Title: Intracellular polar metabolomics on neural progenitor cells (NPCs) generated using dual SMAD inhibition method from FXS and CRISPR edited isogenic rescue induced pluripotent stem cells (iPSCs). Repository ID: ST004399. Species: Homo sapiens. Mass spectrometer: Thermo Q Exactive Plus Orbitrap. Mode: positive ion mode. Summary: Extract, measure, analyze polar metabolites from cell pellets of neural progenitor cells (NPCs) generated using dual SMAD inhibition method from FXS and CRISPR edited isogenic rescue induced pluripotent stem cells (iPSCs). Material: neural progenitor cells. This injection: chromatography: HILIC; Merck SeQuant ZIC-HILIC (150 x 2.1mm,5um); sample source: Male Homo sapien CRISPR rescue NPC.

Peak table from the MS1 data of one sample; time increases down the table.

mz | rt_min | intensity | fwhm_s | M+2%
240.142 | 12.49 | 4.2e4 | 54 | -
175.090 | 12.49 | 3.6e4 | 17 | -
258.060 | 12.52 | 3.3e5 | 13 | -
665.128 | 12.52 | 3.2e5 | 10 | -
194.045 | 12.52 | 3.0e5 | 13 | -
176.034 | 12.52 | 5.2e4 | 6 | -
385.072 | 12.52 | 4.2e4 | 12 | -
184.097 | 12.52 | 4.2e4 | 68 | -
401.049 | 12.52 | 3.9e4 | 7 | -
458.000 | 12.52 | 3.1e4 | 10 | -
215.157 | 12.52 | 3.0e4 | 17 | -
360.032 | 12.54 | 1.8e5 | 13 | -
178.086 | 12.54 | 4.8e4 | 43 | -
122.085 | 12.54 | 4.7e4 | 25 | -
128.090 | 12.54 | 4.6e4 | 29 | -
148.060 | 12.56 | 1.3e5 | 20 | -
442.022 | 12.56 | 6.4e4 | 10 | -
212.105 | 12.56 | 5.4e4 | 59 | -
365.207 | 12.56 | 4.7e4 | 84 | -
123.060 | 12.56 | 4.3e4 | 9 | -
201.160 | 12.56 | 4.3e4 | 20 | -
110.073 | 12.56 | 3.9e4 | 7 | -
409.144 | 12.56 | 3.9e4 | 6 | -
163.144 | 12.56 | 3.6e4 | 26 | -
246.181 | 12.59 | 2.8e5 | 19 | -
138.074 | 12.59 | 1.3e5 | 23 | -
91.054 | 12.59 | 1.1e5 | 6 | -
366.040 | 12.59 | 9.7e4 | 17 | -
268.118 | 12.59 | 4.9e4 | 48 | -
443.150 | 12.59 | 4.3e4 | 9 | -
150.055 | 12.59 | 3.9e4 | 12 | -
212.104 | 12.61 | 6.3e4 | 84 | -
429.278 | 12.61 | 4.8e4 | 133 | -
172.169 | 12.61 | 4.0e4 | 48 | -
95.086 | 12.61 | 4.0e4 | 39 | -
112.112 | 12.61 | 3.5e4 | 13 | -
225.123 | 12.61 | 3.4e4 | 19 | -
85.029 | 12.61 | 3.0e4 | 12 | -
135.092 | 12.64 | 4.9e4 | 32 | -
186.076 | 12.64 | 4.4e4 | 22 | -
